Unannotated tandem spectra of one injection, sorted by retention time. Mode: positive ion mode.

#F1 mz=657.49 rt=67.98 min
137.1067:1, 149.0233:8
157.1222:32, 158.1255:3
159.1382:6, 173.1169:3
175.1328:71, 176.1362:6
177.1127:3, 193.1433:1
215.1640:1, 227.2002:100
228.2037:17, 233.1744:29
233.1962:2, 234.1781:4
251.1846:4, 255.2320:7
291.2169:6, 309.2267:5
313.1975:1, 331.2099:1
349.2582:1, 367.2682:3
371.2393:2, 389.2509:7
425.3101:1, 429.2800:1
447.2910:10, 448.2961:2
505.3338:10, 563.3791:10
564.3841:1, 576.5031:1
621.4155:7, 622.4167:1

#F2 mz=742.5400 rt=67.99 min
157.1224:41, 159.1378:8
167.0555:18, 171.1379:7
173.1175:7, 175.1329:100
176.1367:9, 184.0733:56
225.0425:15, 227.2005:42
228.2035:6, 233.1745:49
234.1779:8, 239.0947:13
281.0508:7, 285.0089:18
291.2160:10, 299.0615:87
300.0623:25, 301.0583:14
301.1409:14, 309.2263:6
344.9757:19, 345.9762:7
355.0699:13, 359.0284:35
360.0287:14, 361.0243:8
367.2675:7, 413.2657:47
414.2689:11, 447.2915:7
505.3340:7, 621.4173:10
679.4562:11, 737.5021:10

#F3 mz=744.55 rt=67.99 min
157.1224:20, 159.1378:4
167.0555:5, 175.1329:44
176.1361:4, 184.0733:100
185.0767:2, 215.1636:2
225.0426:5, 227.2003:20
228.2030:4, 233.1744:19
239.0949:5, 285.0086:11
286.0089:4, 291.2161:4
299.0612:22, 300.0609:10
301.0580:9, 301.1406:7
309.2269:2, 344.9754:4
346.9727:2, 355.0695:5
356.0708:2, 359.0275:9
360.0278:5, 361.0272:6
413.2659:21, 414.2715:8
447.2916:4, 505.3311:4
563.3766:4, 621.4168:4
679.4598:4, 737.5043:3

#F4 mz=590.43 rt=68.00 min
130.1595:14, 133.0860:47
144.1747:3, 147.0808:5
149.0235:45, 150.0267:4
157.1223:43, 159.1376:5
165.0912:6, 167.0338:6
171.1376:4, 173.0597:3
175.1328:100, 176.1359:10
177.1117:4, 179.0640:4
199.1689:7, 227.2007:16
233.1743:32, 235.9774:3
247.2053:18, 248.2086:4
251.1861:3, 285.0083:5
291.2304:19, 299.0619:4
301.1410:5, 302.1420:3
309.2261:3, 309.2774:5
321.1671:4, 413.2657:33
414.2702:7, 422.8016:13
447.2910:3, 563.3760:3

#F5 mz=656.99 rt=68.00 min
149.0234:6, 157.1224:30
158.1258:5, 159.1381:7
173.1177:4, 175.1329:72
176.1359:8, 177.1126:1
193.1430:2, 215.1645:2
227.2004:100, 228.2039:12
233.1529:2, 233.1746:32
234.1782:4, 251.1856:2
255.2316:5, 256.2348:1
291.2163:6, 309.2269:6
311.2941:1, 349.2575:1
367.2680:6, 389.2492:6
413.2668:1, 425.3081:5
447.2915:6, 448.7744:1
476.2960:1, 505.3317:4
561.3620:1, 561.4774:1
563.3749:6, 564.3854:1
621.4149:7, 655.3340:5

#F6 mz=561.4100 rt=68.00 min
117.0571:1, 117.0913:100
118.0949:7, 130.1592:2
133.0858:10, 149.0235:10
150.0269:2, 157.1224:33
158.1263:2, 159.1382:5
171.0994:26, 171.1497:2
172.0941:31, 173.0603:3
173.0789:13, 173.1174:2
175.0753:8, 175.1330:63
176.1365:7, 177.0889:6
195.1009:1, 215.1634:1
217.0864:1, 219.1015:2
227.2006:7, 233.1749:22
234.1783:2, 251.1855:3
291.2161:2, 301.1420:7
307.2655:1, 309.2295:1
413.2657:27, 447.2974:2
505.3333:3, 559.3811:2

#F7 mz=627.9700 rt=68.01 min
133.0861:1, 147.1015:2
149.0233:8, 157.1222:5
167.0338:1, 175.1328:11
227.2004:100, 228.2038:14
233.1747:4, 283.2628:2
285.0105:1, 355.0698:1

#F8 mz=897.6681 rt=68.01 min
130.1594:15, 133.0861:6
137.1071:3, 149.0239:3
157.1222:56, 158.1257:5
159.1379:13, 173.1167:5
175.1329:100, 176.1361:9
227.2002:10, 231.1579:2
233.1745:46, 234.1783:3
251.1854:3, 255.2313:3
283.2641:5, 285.0102:4
291.2166:4, 309.2262:9
313.1957:3, 359.0273:3
371.2373:3, 389.2491:5
425.3098:2, 447.2920:11
505.3341:11, 556.6711:3
563.3763:11, 621.4150:19
679.4609:22, 737.5008:21
738.5080:3, 795.5497:18
796.5427:3, 853.5856:19

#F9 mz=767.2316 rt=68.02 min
159.1381:10, 167.0339:58
168.0372:8, 171.1380:13
173.0598:5, 173.1174:7
175.1329:100, 176.1360:11
184.0729:8, 185.0809:30
199.1693:27, 227.1792:2
227.2004:36, 228.2043:5
233.1745:43, 234.1778:3
247.2056:10, 251.1848:5
255.2318:12, 256.2342:2
259.1537:5, 283.2613:2
291.2167:9, 309.2262:5
309.2806:2, 341.3035:2
349.2595:2, 367.2699:2
413.2646:2, 447.2890:5
495.2669:5, 505.3352:3
621.4165:5, 679.4570:5
737.4997:10, 765.4983:38

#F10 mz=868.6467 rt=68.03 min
130.1591:12, 133.0861:6
137.1069:3, 149.0235:16
157.1223:51, 158.1258:5
159.1380:11, 173.1176:6
175.1329:100, 176.1362:12
184.0738:2, 215.1638:4
227.2006:22, 228.2040:2
233.1749:36, 234.1786:6
251.1839:3, 255.2316:14
256.2341:2, 291.2162:8
299.0605:3, 309.2273:7
349.2584:2, 359.0285:2
367.2675:6, 389.2527:6
447.2915:6, 505.3337:7
544.6407:2, 563.3763:7
621.4159:7, 679.4591:9
737.5001:9, 754.7203:2
795.5424:9, 853.5862:9

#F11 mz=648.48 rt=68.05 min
135.1167:4, 149.0235:36
151.8486:4, 157.1227:58
159.1375:4, 171.1383:5
173.0601:13, 175.0753:23
175.1328:100, 176.1375:4
181.0348:5, 191.1073:4
219.1009:5, 227.2012:41
227.2203:5, 233.1749:34
239.1284:7, 255.2316:8
264.2680:9, 265.9595:5
278.2834:21, 409.6904:6
414.9543:6, 492.2546:6
502.3503:6, 523.0664:7
535.4998:6, 563.3794:9
597.9925:7, 638.0475:6
646.4798:7

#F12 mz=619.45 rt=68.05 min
173.1171:6, 175.1329:100
176.1358:11, 177.1127:2
193.1441:2, 199.1701:2
215.1637:3, 227.1262:2
227.2005:23, 228.2693:6
229.1411:2, 230.2491:2
231.0819:2, 233.1743:43
233.1958:2, 234.1776:7
251.1851:6, 277.2165:3
291.2168:8, 295.1670:2
309.2268:8, 310.2299:2
338.3384:2, 349.2578:3
367.2687:7, 368.2727:2
389.2503:3, 425.3085:2
447.2913:7, 448.2982:2
477.8228:3, 493.8405:2
495.8350:3, 505.3346:5
563.3769:6, 617.4588:3

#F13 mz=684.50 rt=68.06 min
149.0234:45, 149.0448:8
157.1223:39, 159.1379:8
173.1171:7, 175.1329:100
176.1362:11, 177.1639:8
225.0421:9, 227.2004:16
233.1746:45, 236.1492:16
251.1853:8, 255.2315:20
259.2420:8, 285.0094:17
291.2162:11, 299.0613:12
355.0679:14, 359.0284:36
360.0289:11, 367.2683:8
389.2513:8, 442.3521:14
446.3848:29, 447.2910:8
447.3871:8, 460.3603:35
461.3659:9, 496.2689:15
497.2747:20, 505.3333:8
553.3356:9, 563.3757:8
621.4124:11, 679.4644:9

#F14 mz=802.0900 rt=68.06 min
167.0338:12, 168.0374:4
171.0048:3, 175.1330:10
176.1364:1, 189.0161:4
227.2007:5, 233.1748:5
301.1408:27, 302.1431:1
389.2477:1, 413.2659:100
414.2695:10, 447.2926:2
505.3345:1, 563.3778:2
621.4190:2, 679.4627:2
737.5033:2, 795.5441:2
796.5441:1

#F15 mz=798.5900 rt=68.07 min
167.0339:100, 168.0371:10
175.1330:20, 176.1360:1
227.2007:18, 228.2038:4
233.1746:12, 279.1590:3
291.2166:2, 389.2524:1
447.2958:2, 495.2674:1
505.3336:2, 563.3805:3
621.4170:5, 679.4591:1
735.4804:1, 737.4986:1
738.5095:1, 795.5481:6
796.5455:20

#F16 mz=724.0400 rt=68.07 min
157.1222:38, 158.1258:3
159.1379:9, 171.1377:8
173.1172:4, 175.1329:100
176.1365:11, 184.0733:25
185.0767:3, 199.1694:17
215.1640:3, 227.2003:26
233.1747:45, 234.1793:5
247.2059:3, 251.1846:3
255.2318:9, 291.2155:7
309.2266:7, 331.2093:6
367.2689:6, 389.2508:15
439.2039:13, 447.2919:19
495.2663:61, 496.2692:20
497.2723:3, 505.3355:18
551.3306:25, 552.3356:10
563.3752:16, 621.4187:16
679.4589:14, 680.4617:6
721.4699:20, 722.4745:19

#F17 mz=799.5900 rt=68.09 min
167.0339:100, 168.0371:9
173.1167:1, 175.1329:20
176.1363:1, 227.2007:5
228.2031:3, 233.1745:11
279.1584:4, 291.2155:3
367.2661:1, 447.2929:3
505.3329:4, 563.3763:2
621.4186:3, 679.4564:5
737.5004:3, 738.5023:1
795.5424:5, 796.5403:2
797.5455:5

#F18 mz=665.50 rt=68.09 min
149.0237:3, 157.1223:11
159.1379:2, 175.1329:23
176.1365:2, 199.1689:2
225.0422:2, 227.2003:10
228.2036:2, 233.1743:9
234.1775:2, 278.2838:3
285.0088:2, 291.2161:2
299.0609:2, 309.2267:2
327.0772:3, 359.0280:9
367.2675:2, 383.1398:11
384.1442:3, 389.2500:2
439.2031:41, 440.2063:16
441.2101:4, 447.2906:3
495.2657:100, 496.2689:46
497.2725:10, 505.3320:2
551.3285:17, 552.3314:9
553.3326:3, 563.3757:2
621.4173:2, 663.4271:2

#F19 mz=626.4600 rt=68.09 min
133.0861:1, 147.1016:2
149.0233:11, 157.1224:6
159.1380:1, 167.0339:1
175.1329:12, 176.1365:1
227.2005:100, 233.1745:5
255.2318:1, 283.2628:3
355.0675:2, 621.4156:1

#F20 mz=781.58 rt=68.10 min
167.0338:6, 173.1172:5
175.1329:100, 176.1363:10
184.0727:4, 193.1429:2
215.1642:6, 227.2002:35
228.2036:6, 233.1747:43
234.1781:8, 251.1852:6
255.2315:18, 256.2336:3
291.2155:11, 301.1407:11
309.2263:7, 313.1972:2
331.2095:2, 349.2567:4
367.2680:8, 389.2501:11
393.2971:94, 413.2655:44
447.2921:14, 495.2649:2
505.3341:16, 563.3771:14
621.4174:17, 622.4198:4
677.4389:2, 679.4600:15
680.4636:5, 737.5017:16
738.5026:4, 779.5191:4

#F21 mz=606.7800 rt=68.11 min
130.1593:9, 133.0860:32
149.0233:13, 157.1223:54
158.1255:4, 159.1381:11
171.1379:10, 173.0594:3
173.1171:6, 175.0755:7
175.1329:100, 176.1361:11
177.1116:8, 193.1435:3
197.1163:3, 215.1644:3
217.1049:9, 227.2007:20
233.1747:40, 234.1775:6
241.1434:3, 251.1852:8
265.9618:7, 285.0095:14
291.2165:9, 299.0605:4
309.2261:7, 309.2775:14
355.0695:8, 359.0277:6
367.2691:9, 425.3093:3
447.2902:8, 495.2633:6
505.3314:6, 563.3746:8

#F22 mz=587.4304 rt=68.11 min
130.1591:9, 133.0858:9
147.1017:3, 149.0232:5
157.1224:19, 158.1259:2
159.1378:4, 173.1174:1
175.1328:46, 176.1360:6
199.1692:8, 227.2004:100
228.2038:87, 229.2068:11
233.1744:16, 234.1777:1
251.1847:3, 291.2158:3
301.1409:2, 309.2267:1
313.2736:13, 314.2755:3
331.2078:1, 367.2680:1
377.8037:1, 389.2479:4
413.2663:11, 422.8046:9
423.8047:3, 447.2911:5
474.3145:3, 485.8107:3
505.3324:4, 551.5043:7
552.5085:4, 563.3749:4

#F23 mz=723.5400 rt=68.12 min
157.1223:44, 158.1256:5
159.1379:10, 171.1376:7
173.1169:7, 175.1328:100
176.1366:8, 184.0733:29
185.0771:4, 199.1693:12
215.1641:6, 227.2003:16
233.1745:39, 234.1782:6
247.2052:4, 251.1850:5
255.2314:6, 291.2121:9
309.2271:9, 313.1970:4
367.2681:8, 389.2518:13
425.3102:5, 439.2013:8
447.2924:16, 495.2659:39
496.2676:11, 505.3343:17
551.3278:22, 552.3305:5
563.3748:16, 607.3906:4
621.4182:13, 622.4208:5
679.4600:15, 721.4731:21

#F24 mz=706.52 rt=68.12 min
199.1691:13, 215.1644:4
227.2005:100, 228.2030:3
233.1743:51, 234.1777:9
239.2369:6, 251.1848:6
255.2316:11, 267.2673:4
283.2630:4, 291.2150:12
299.0598:4, 309.2248:7
313.2733:20, 313.3294:5
314.2755:3, 316.3207:15
317.3242:3, 341.3040:19
342.3084:4, 349.2562:4
355.0689:3, 367.2697:7
389.2494:5, 447.2911:6
495.2672:7, 505.3344:6
506.3370:3, 551.3285:5
563.3771:6, 565.5145:4
621.4198:7, 622.4222:3
679.4595:8, 680.4608:3

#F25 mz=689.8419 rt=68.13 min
149.0233:75, 150.0267:9
157.1223:35, 159.1384:8
167.0339:9, 171.1380:5
173.1175:6, 175.1329:100
176.1364:11, 184.0733:17
227.2005:43, 228.2041:5
233.1746:42, 234.1780:5
255.2314:19, 291.2153:10
301.1406:15, 313.1972:5
331.2084:5, 371.2387:5
389.2511:15, 413.2661:20
447.2925:20, 448.2963:6
495.2666:5, 505.3344:16
551.5027:9, 563.3773:15
575.5037:12, 576.5097:7
577.5187:6, 621.4177:20
622.4186:6, 679.4593:16
680.4633:6, 687.4626:5

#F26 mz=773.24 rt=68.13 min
173.1174:5, 175.1329:100
176.1364:9, 184.0734:48
215.1641:4, 227.2005:10
231.1585:4, 233.1747:44
234.1785:6, 251.1845:5
255.2316:8, 285.0089:4
291.2164:11, 299.0611:6
301.1404:15, 309.2258:8
309.2791:4, 349.2587:4
355.0692:5, 359.0266:3
367.2673:6, 383.2040:22
384.2062:4, 389.2503:5
413.2657:58, 414.2690:20
425.3100:4, 447.2900:8
505.3327:10, 563.3763:8
621.4166:7, 679.4592:7
737.5005:10, 738.5063:3
756.5438:5, 771.4864:12

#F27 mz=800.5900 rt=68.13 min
167.0338:100, 168.0373:14
169.0392:2, 173.1172:1
175.1328:43, 176.1360:2
184.0728:2, 227.2000:2
233.1743:24, 234.1768:2
279.1582:4, 280.1623:1
283.2625:2, 291.2160:2
309.2284:2, 349.2580:2
371.2420:2, 389.2484:5
409.2640:1, 447.2922:8
467.3096:2, 496.3283:1
505.3307:8, 563.3787:8
583.3956:1, 621.4202:11
622.4253:2, 679.4574:10
680.4626:2, 737.5004:10
738.5036:2, 795.5397:9
796.5457:5, 798.5573:2

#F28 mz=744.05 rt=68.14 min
157.1224:22, 159.1376:5
167.0554:6, 175.1329:46
176.1363:5, 184.0734:100
185.0768:4, 225.0427:7
227.2004:21, 233.1746:23
239.0947:5, 285.0089:11
286.0096:4, 291.2158:4
299.0615:28, 300.0621:13
301.0596:9, 301.1407:12
344.9749:6, 345.9771:3
355.0699:7, 356.0691:4
359.0281:14, 360.0297:6
361.0261:5, 389.2503:7
413.2660:51, 414.2696:13
447.2924:9, 505.3327:11
563.3781:9, 621.4173:13
622.4174:4, 679.4601:13
737.5023:12, 738.5059:4

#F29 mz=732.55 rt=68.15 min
157.1222:9, 159.1378:2
173.1172:1, 174.9925:1
175.1329:25, 176.1362:2
184.0733:100, 185.0770:2
233.1745:12, 234.1781:1
251.1855:1, 255.2316:3
291.2167:3, 309.2266:1
340.3571:2, 341.3046:3
367.2691:2, 621.4178:1
730.5219:2

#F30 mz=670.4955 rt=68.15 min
149.0233:24, 157.1223:8
159.1380:2, 167.0339:2
173.1172:1, 175.1329:20
176.1364:2, 225.0428:1
227.2004:100, 228.2033:1
233.1745:9, 234.1779:1
251.1852:1, 255.2318:1
283.2624:3, 285.0091:3
286.0093:1, 291.2159:2
299.0611:3, 309.2274:1
355.0685:3, 359.0279:3
360.0291:3, 361.0260:3
367.2676:1, 389.2513:1
446.3842:2, 447.2923:2
505.3328:2, 563.3802:2
564.3813:1, 621.4131:2

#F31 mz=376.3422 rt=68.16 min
55.0552:5, 57.0344:8
57.0708:90, 58.0740:4
67.0550:20, 69.0707:20
71.0863:100, 72.0897:5
73.0476:4, 75.0448:6
81.0705:46, 83.0862:32
85.1018:73, 86.1053:4
89.0604:16, 95.0861:75
96.0893:6, 97.1017:39
99.1174:8, 103.0759:4
109.1016:44, 110.1050:4
111.1172:18, 121.0652:16
123.1171:24, 129.0184:24
130.1593:6, 133.0861:4
137.1326:10, 149.0234:15
165.0913:4, 185.0809:11
227.2008:5, 285.2781:8
341.3050:40, 342.3082:11

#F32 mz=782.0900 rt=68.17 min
167.0339:3, 173.1173:7
175.1329:89, 176.1366:9
184.0736:6, 215.1648:4
227.2004:31, 228.2031:6
233.1743:41, 234.1781:5
251.1857:5, 255.2317:22
291.2150:8, 301.1391:8
309.2269:6, 331.2076:5
367.2682:7, 389.2506:22
393.2970:100, 394.2995:9
413.2657:47, 447.2919:27
448.2958:4, 505.3328:22
506.3367:5, 563.3770:24
564.3802:4, 603.4061:6
619.4026:5, 621.4186:27
622.4203:5, 677.4490:4
679.4614:25, 680.4638:8
737.5018:23, 738.5053:7

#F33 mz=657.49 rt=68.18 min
149.0233:7, 157.1223:28
158.1262:1, 159.1377:5
173.1173:2, 175.1329:55
176.1360:4, 177.1122:4
193.1434:2, 215.1647:1
227.2004:100, 228.2039:15
233.1533:2, 233.1747:22
234.1771:2, 251.1853:4
255.2316:6, 256.2336:1
291.2159:4, 309.2262:4
312.1258:1, 331.2073:1
349.2582:1, 367.2688:4
389.2496:5, 413.2634:1
425.3095:2, 445.2801:1
447.2939:7, 505.3359:9
563.3759:6, 621.4186:7
622.4181:1, 655.3303:2

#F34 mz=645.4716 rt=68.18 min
137.1069:4, 149.0234:23
157.1223:44, 158.1257:5
159.1378:8, 171.1380:3
173.1175:7, 175.1329:100
176.1366:11, 193.1434:3
215.1638:4, 227.2007:29
233.1745:40, 234.1779:6
251.1851:4, 255.2310:9
256.2350:7, 256.2633:6
256.2996:2, 264.2691:2
291.2166:7, 309.2269:7
313.1998:2, 331.2101:2
367.2678:6, 389.2506:12
441.2913:7, 447.2934:14
505.3356:16, 506.3375:4
535.3345:5, 545.3649:4
563.3765:15, 603.4070:3
621.4175:17, 622.4211:5

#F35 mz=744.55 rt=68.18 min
157.1222:11, 159.1381:3
167.0553:4, 175.1329:31
176.1361:4, 184.0734:100
185.0770:3, 225.0429:3
227.2005:20, 233.1746:11
239.0943:3, 285.0092:6
291.2147:3, 299.0612:13
300.0624:7, 301.0591:6
301.1404:11, 302.1444:3
355.0692:4, 359.0289:7
360.0294:3, 361.0281:3
389.2502:7, 413.2659:41
414.2694:13, 438.2872:3
447.2928:8, 505.3333:8
563.3765:8, 564.3787:3
621.4167:8, 622.4184:4
679.4598:8, 680.4657:3
737.5035:8, 738.5042:4

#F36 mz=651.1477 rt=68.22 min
149.0231:11, 157.1223:41
158.1257:5, 159.1380:12
171.1379:26, 173.1174:6
175.0757:8, 175.1329:100
176.1361:11, 197.1174:9
199.1693:4, 227.2004:35
233.1745:42, 234.1779:6
239.1270:5, 241.1432:7
251.1850:5, 263.0811:8
264.2682:11, 265.9613:6
283.2627:5, 291.2152:10
299.0594:4, 309.2266:7
309.2786:18, 312.3249:5
349.2578:5, 359.0293:5
367.2679:5, 447.2914:4
505.3338:5, 537.4849:9
538.4911:4, 563.3773:4
621.4188:6, 649.4081:7

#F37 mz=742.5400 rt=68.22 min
157.1223:40, 159.1378:9
167.0554:17, 171.1380:10
175.1329:100, 176.1361:12
184.0733:71, 225.0427:9
227.2003:35, 233.1746:49
234.1785:9, 239.0945:13
251.1856:7, 285.0092:19
291.2160:11, 299.0614:66
300.0620:21, 301.0606:10
301.1401:18, 309.2271:7
344.9754:17, 355.0688:11
359.0280:28, 360.0285:13
389.2499:15, 413.2659:70
414.2686:15, 447.2928:19
505.3336:19, 563.3766:19
621.4189:19, 622.4219:7
679.4598:22, 680.4623:8
737.5008:23, 738.5050:9

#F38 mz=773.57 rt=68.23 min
173.1173:4, 175.1329:100
176.1361:9, 184.0733:57
189.0158:3, 215.1642:3
227.2001:8, 233.1746:47
234.1779:4, 251.1847:9
255.2317:4, 285.0104:3
291.2166:4, 299.0620:3
301.1414:23, 309.2251:8
309.2784:3, 359.0266:4
367.2680:4, 382.1693:3
383.2048:17, 384.2049:4
389.2484:8, 413.2663:78
413.3224:3, 414.2695:23
415.2737:3, 425.3123:3
447.2918:10, 505.3334:11
563.3761:12, 621.4181:14
679.4588:10, 737.5013:8
738.5088:3, 771.4936:10

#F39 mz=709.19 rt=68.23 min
149.0234:12, 157.1223:40
158.1257:5, 159.1380:10
171.1384:3, 173.1176:5
175.1329:100, 176.1363:10
184.0733:16, 185.0771:3
199.1691:8, 215.1633:3
227.2004:85, 228.2040:17
231.1582:3, 233.1745:46
234.1781:7, 251.1855:6
255.2316:6, 278.2841:6
283.2629:3, 291.2161:11
309.2263:5, 313.2737:3
349.2594:4, 353.2659:7
367.2686:4, 381.2979:8
425.3128:3, 447.2932:3
495.2654:4, 505.3347:3
563.3760:3, 621.4151:4
679.4609:4, 707.4739:13

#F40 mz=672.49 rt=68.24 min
147.1018:1, 149.0233:21
150.0269:2, 157.1224:4
167.0342:2, 175.1328:10
227.2005:100, 228.2040:17
229.2062:1, 233.1746:4
283.2632:2, 284.2951:1
285.0096:1, 670.4525:4
670.9568:3

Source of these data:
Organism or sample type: Theonella swinhoei
MS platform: Q Exactive
Preparation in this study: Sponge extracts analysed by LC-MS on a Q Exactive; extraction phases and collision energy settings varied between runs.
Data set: Theonella swinhoei (white chemotype)
